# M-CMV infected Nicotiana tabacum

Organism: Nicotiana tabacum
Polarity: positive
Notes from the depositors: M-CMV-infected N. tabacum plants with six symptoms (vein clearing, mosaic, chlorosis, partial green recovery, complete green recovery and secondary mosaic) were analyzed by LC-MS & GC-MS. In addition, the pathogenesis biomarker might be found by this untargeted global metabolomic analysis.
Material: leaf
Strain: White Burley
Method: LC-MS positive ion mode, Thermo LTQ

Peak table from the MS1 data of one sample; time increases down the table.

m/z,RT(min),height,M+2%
881.7,4.62,1.2e4,-
439.3,4.62,5.5e4,-
432.7,4.62,3.0e4,-
440.2,4.62,2.9e4,-
254.2,4.62,2.1e4,-
134.2,4.62,2.1e4,-
144.1,4.62,1.4e4,-
230.2,4.63,2.5e4,-
296.2,4.63,1.7e4,-
907.6,4.63,1.2e4,-
473.4,4.64,5.6e4,-
967.0,4.64,5.1e4,-
386.2,4.64,2.7e4,-
387.5,4.64,1.8e4,-
510.4,4.64,1.7e4,-
703.3,4.64,1.4e4,-
238.4,4.64,1.2e4,-
879.7,4.64,1.2e4,-
873.7,4.64,1.2e4,-
389.2,4.64,6.5e4,-
391.2,4.64,6.0e4,-
388.3,4.64,5.2e4,-
373.2,4.64,3.3e4,-
395.4,4.64,3.0e4,-
327.3,4.64,2.2e4,-
393.4,4.64,2.1e4,-
868.4,4.64,1.7e4,-
326.4,4.65,1.7e4,-
820.9,4.65,1.6e4,-
537.6,4.65,1.5e4,-
843.5,4.65,1.4e4,-
192.2,4.65,1.3e4,-
777.6,4.65,1.3e4,-
273.3,4.65,1.3e4,-
624.5,4.65,1.3e4,-
97.8,4.66,4.7e4,-
256.2,4.66,2.3e4,-
889.2,4.66,2.2e4,-
726.4,4.66,2.0e4,-
218.1,4.66,1.8e4,-
513.5,4.66,1.6e4,-
739.5,4.66,1.3e4,-
850.6,4.66,1.3e4,-
469.4,4.66,1.3e4,-
320.4,4.66,1.2e4,-
333.2,4.67,4.0e4,-
316.3,4.67,3.7e4,-
442.3,4.67,3.1e4,-
525.5,4.67,2.9e4,-
838.3,4.67,1.7e4,-
658.7,4.67,1.6e4,-
520.2,4.67,1.6e4,-
284.4,4.67,1.5e4,-
822.4,4.67,1.3e4,-
330.3,4.67,5.0e4,-
337.4,4.67,4.5e4,-
313.5,4.67,4.3e4,-
832.4,4.67,2.9e4,-
431.4,4.67,2.8e4,-
791.4,4.67,2.6e4,-
831.5,4.67,2.2e4,-
563.6,4.67,2.0e4,-
425.6,4.67,1.7e4,-
547.6,4.67,1.6e4,-
652.9,4.67,1.6e4,-
671.2,4.67,1.5e4,-
270.3,4.67,1.4e4,-
636.4,4.67,1.4e4,-
815.3,4.67,1.4e4,-
733.8,4.67,1.3e4,-
468.3,4.67,1.3e4,-
804.4,4.67,1.3e4,-
257.2,4.67,1.3e4,-
613.8,4.67,1.2e4,-
268.3,4.68,6.1e4,-
269.3,4.68,3.7e4,-
335.4,4.68,1.7e4,-
267.3,4.68,1.6e4,-
557.6,4.68,1.2e4,-
729.6,4.69,4.0e4,-
724.4,4.69,2.1e4,-
465.5,4.69,1.7e4,-
637.4,4.69,1.2e4,-
322.3,4.69,1.2e4,-
626.0,4.69,1.2e4,-
877.8,4.69,1.2e4,-
441.4,4.69,6.3e4,-
466.2,4.69,5.8e4,-
471.4,4.69,4.3e4,-
363.4,4.69,2.1e4,-
695.6,4.70,4.3e4,-
684.3,4.70,1.8e4,-
174.1,4.70,1.7e4,-
539.5,4.70,1.4e4,-
887.7,4.70,1.2e4,-
722.4,4.71,5.6e4,-
235.2,4.71,4.1e4,-
478.2,4.71,2.5e4,-
734.2,4.71,2.3e4,-
402.3,4.71,2.0e4,-
483.5,4.71,1.9e4,-
157.1,4.71,1.4e4,-
191.2,4.71,1.3e4,-
663.5,4.71,1.2e4,-
411.4,4.71,1.2e4,-
830.4,4.72,2.1e4,-
664.3,4.72,1.4e4,-
835.5,4.72,1.2e4,-
223.1,4.72,4.4e4,-
690.4,4.72,2.2e4,-
233.3,4.72,1.7e4,-
339.5,4.73,4.2e4,-
523.4,4.73,3.7e4,-
543.6,4.73,3.5e4,-
239.2,4.73,3.4e4,-
338.4,4.73,2.1e4,-
365.4,4.73,1.9e4,-
396.4,4.73,1.7e4,-
118.1,4.73,1.6e4,-
494.5,4.73,1.5e4,-
520.5,4.73,1.4e4,-
177.2,4.73,1.2e4,-
545.6,4.74,2.8e4,-
688.6,4.74,2.3e4,-
705.6,4.74,1.6e4,-
435.5,4.74,1.2e4,-
501.5,4.75,6.7e4,-
476.3,4.75,2.2e4,-
565.3,4.75,2.0e4,-
575.3,4.75,1.3e4,-
700.4,4.75,1.2e4,-
427.5,4.75,4.3e4,-
569.5,4.75,2.1e4,-
452.3,4.75,1.6e4,-
588.4,4.75,1.6e4,-
757.6,4.75,1.3e4,-
216.1,4.76,4.4e4,-
221.2,4.76,2.9e4,-
215.3,4.76,2.2e4,-
884.5,4.76,1.5e4,-
844.7,4.76,1.3e4,-
823.1,4.76,1.3e4,-
500.4,4.76,1.2e4,-
457.5,4.77,6.1e4,-
821.1,4.77,2.8e4,-
447.4,4.77,2.7e4,-
820.4,4.77,2.6e4,-
803.4,4.77,1.8e4,-
950.0,4.77,1.3e4,-
825.5,4.77,1.2e4,-
474.3,4.78,5.6e4,-
496.5,4.78,1.8e4,-
105.2,4.78,2.8e4,-
740.6,4.78,2.6e4,-
340.4,4.78,2.2e4,-
263.3,4.78,1.7e4,-
488.5,4.78,1.4e4,-
706.4,4.79,2.6e4,-
955.4,4.79,1.8e4,-
890.6,4.79,1.6e4,-
566.5,4.79,1.4e4,-
201.1,4.80,6.9e4,-
427.4,4.80,5.5e4,-
398.3,4.80,4.5e4,-
686.3,4.80,3.2e4,-
406.6,4.80,3.1e4,-
489.2,4.80,2.6e4,-
518.4,4.80,2.2e4,-
501.2,4.80,1.9e4,-
524.5,4.80,1.8e4,-
384.5,4.80,1.7e4,-
711.5,4.80,1.5e4,-
397.4,4.80,1.4e4,-
94.1,4.80,1.4e4,-
725.6,4.80,1.2e4,-
990.7,4.80,1.2e4,-
545.5,4.80,4.5e4,-
873.5,4.80,3.7e4,24
852.2,4.80,2.6e4,-
729.6,4.80,2.1e4,-
728.6,4.80,1.6e4,-
272.3,4.80,1.6e4,-
115.0,4.80,1.5e4,-
593.6,4.80,1.4e4,-
824.4,4.80,1.2e4,-
361.4,4.81,3.4e4,-
903.9,4.81,2.4e4,-
963.1,4.81,1.5e4,-
891.6,4.81,1.2e4,-
356.2,4.82,2.8e4,-
632.9,4.82,1.3e4,-
701.4,4.83,6.5e4,-
227.3,4.83,6.1e4,-
673.0,4.83,3.9e4,-
674.8,4.83,3.3e4,-
710.2,4.83,2.8e4,-
385.4,4.83,2.2e4,-
713.4,4.83,2.1e4,-
723.5,4.83,2.0e4,-
953.4,4.83,1.8e4,-
874.0,4.83,1.7e4,-
92.3,4.83,1.7e4,-
382.2,4.83,1.7e4,-
979.0,4.83,1.5e4,-
802.3,4.83,1.2e4,-
628.9,4.83,1.2e4,-
491.4,4.83,1.2e4,-
438.4,4.83,1.2e4,-
527.6,4.83,4.2e4,-
373.3,4.83,2.8e4,-
220.2,4.83,2.6e4,-
594.5,4.83,2.0e4,-
383.2,4.83,1.8e4,-
454.3,4.83,1.8e4,-
610.5,4.83,1.8e4,-
557.7,4.83,1.6e4,-
688.9,4.83,1.6e4,-
859.2,4.83,1.4e4,-
995.4,4.83,1.4e4,-
896.4,4.83,1.2e4,-
683.6,4.83,1.2e4,-
543.5,4.84,4.4e4,-
505.5,4.84,3.3e4,-
459.5,4.84,3.1e4,-
437.3,4.84,2.1e4,-
665.6,4.84,1.2e4,-
240.2,4.85,4.4e4,-
334.3,4.85,2.3e4,-
504.4,4.85,2.0e4,-
499.7,4.85,1.9e4,-
935.6,4.85,1.3e4,-
268.3,4.85,5.2e4,-
669.2,4.85,2.7e4,-
461.5,4.85,2.5e4,-
579.5,4.85,1.6e4,-
273.3,4.85,1.5e4,-
693.7,4.85,1.4e4,-
430.4,4.85,1.3e4,-
691.7,4.86,5.8e4,-
522.3,4.86,2.2e4,-
464.2,4.86,2.1e4,-
414.4,4.86,1.6e4,-
429.4,4.86,1.5e4,-
880.3,4.86,1.5e4,-
535.4,4.86,1.4e4,-
493.3,4.86,1.4e4,-
469.4,4.86,1.4e4,-
926.7,4.86,1.3e4,-
445.1,4.86,1.3e4,-
528.5,4.87,1.3e4,-
648.3,4.87,1.2e4,-
540.5,4.87,1.7e4,-
738.2,4.87,1.5e4,-
963.5,4.87,1.4e4,-
363.4,4.88,3.5e4,-
763.5,4.88,1.7e4,-
539.4,4.88,1.7e4,-
923.8,4.88,1.6e4,-
477.4,4.88,1.6e4,-
883.3,4.88,1.5e4,-
559.6,4.88,1.4e4,-
601.0,4.88,1.3e4,-
891.0,4.88,1.2e4,-
615.7,4.88,1.2e4,-
630.7,4.88,1.2e4,-
250.3,4.89,5.3e4,-
502.2,4.89,3.4e4,-
521.3,4.89,2.3e4,-
609.9,4.89,2.0e4,-
344.3,4.89,1.9e4,-
516.5,4.89,1.5e4,-
436.5,4.89,1.5e4,-
441.4,4.89,1.4e4,-
727.1,4.90,1.9e4,-
433.2,4.90,1.4e4,-
581.6,4.90,5.0e4,-
576.4,4.90,2.7e4,-
501.5,4.90,2.1e4,-
731.6,4.90,2.1e4,-
575.6,4.90,2.1e4,-
599.8,4.90,1.3e4,-
583.6,4.91,2.7e4,-
500.3,4.91,2.6e4,-
584.7,4.91,2.6e4,-
578.4,4.91,2.0e4,-
735.5,4.91,1.8e4,-
619.6,4.91,1.8e4,-
194.3,4.91,1.7e4,-
560.5,4.91,1.4e4,-
137.1,4.91,1.4e4,-
263.2,4.91,1.3e4,-
384.5,4.91,1.3e4,-
461.4,4.92,4.4e4,-
319.3,4.92,4.3e4,-
462.4,4.92,2.7e4,-
607.5,4.92,2.3e4,-
990.7,4.92,1.8e4,-
725.8,4.92,1.8e4,-
577.9,4.92,1.7e4,-
587.3,4.92,1.4e4,-
322.2,4.92,4.4e4,-
223.2,4.92,3.4e4,-
667.5,4.92,3.3e4,-
439.3,4.92,3.2e4,-
662.4,4.92,3.0e4,-
668.7,4.92,2.8e4,-
899.9,4.92,1.6e4,-
666.7,4.92,1.6e4,-
649.5,4.92,1.5e4,-
827.3,4.92,1.4e4,-
193.2,4.92,1.2e4,-
747.6,4.92,1.2e4,-
340.2,4.93,4.4e4,-
541.6,4.93,3.9e4,-
524.2,4.93,3.7e4,-
321.4,4.93,2.6e4,-
314.4,4.93,1.7e4,-
513.4,4.93,1.6e4,-
629.3,4.93,1.4e4,-
614.4,4.93,1.3e4,-
620.4,4.94,2.4e4,-
642.7,4.94,2.4e4,-
506.5,4.94,2.3e4,-
749.4,4.94,1.8e4,-
320.4,4.94,1.4e4,-
141.1,4.94,1.3e4,-
420.3,4.94,1.2e4,-
762.8,4.94,4.9e4,-
684.2,4.94,2.6e4,-
536.3,4.94,2.1e4,-
127.1,4.94,1.7e4,-
417.3,4.94,1.2e4,-
387.4,4.95,5.9e4,-
355.3,4.95,5.6e4,-
213.2,4.95,4.2e4,-
778.8,4.95,4.1e4,-
683.4,4.95,2.9e4,-
602.4,4.95,2.8e4,-
313.3,4.95,2.5e4,-
689.6,4.95,2.3e4,-
762.4,4.95,2.2e4,-
729.9,4.95,1.8e4,-
418.3,4.95,1.7e4,-
773.6,4.95,1.7e4,-
386.7,4.95,1.7e4,-
537.3,4.95,1.6e4,-
705.5,4.95,1.6e4,-
687.4,4.95,1.4e4,-
371.3,4.96,6.5e4,-
247.2,4.96,3.2e4,-
588.3,4.96,3.2e4,-
739.5,4.96,2.4e4,-
731.2,4.96,2.2e4,-
593.5,4.96,2.1e4,-
692.6,4.96,1.9e4,-
826.1,4.96,1.6e4,-
599.6,4.96,4.6e4,-
733.8,4.96,3.0e4,-
763.3,4.96,2.9e4,-
908.5,4.96,2.5e4,-
879.8,4.96,2.4e4,-
997.4,4.96,2.1e4,-
554.6,4.96,2.0e4,-
449.4,4.96,1.7e4,-
855.5,4.96,1.7e4,-
277.3,4.96,1.7e4,-
770.8,4.96,1.4e4,-
555.6,4.96,1.3e4,-
542.2,4.97,3.7e4,-
919.7,4.97,2.8e4,-
396.2,4.97,2.8e4,-
368.4,4.97,2.5e4,-
734.4,4.97,2.3e4,-
713.6,4.97,1.7e4,-
471.5,4.97,1.6e4,-
960.3,4.97,1.2e4,-
547.5,4.98,6.9e4,-
248.3,4.98,2.3e4,-
615.5,4.98,1.8e4,-
524.5,4.98,1.5e4,-
434.4,4.98,1.5e4,-
618.6,4.98,1.5e4,-
887.8,4.99,4.6e4,-
158.2,4.99,3.0e4,-
569.6,4.99,2.8e4,-
882.2,4.99,2.3e4,-
538.3,4.99,2.1e4,-
601.5,4.99,2.0e4,-
242.4,4.99,1.4e4,-
605.6,4.99,1.4e4,-
629.6,4.99,1.3e4,-
309.3,4.99,3.8e4,-
342.4,4.99,2.8e4,-
803.4,4.99,2.8e4,-
600.5,4.99,2.6e4,-
617.5,4.99,2.2e4,-
676.7,4.99,2.2e4,-
597.3,4.99,1.9e4,-
300.4,4.99,1.9e4,-
565.5,4.99,1.9e4,-
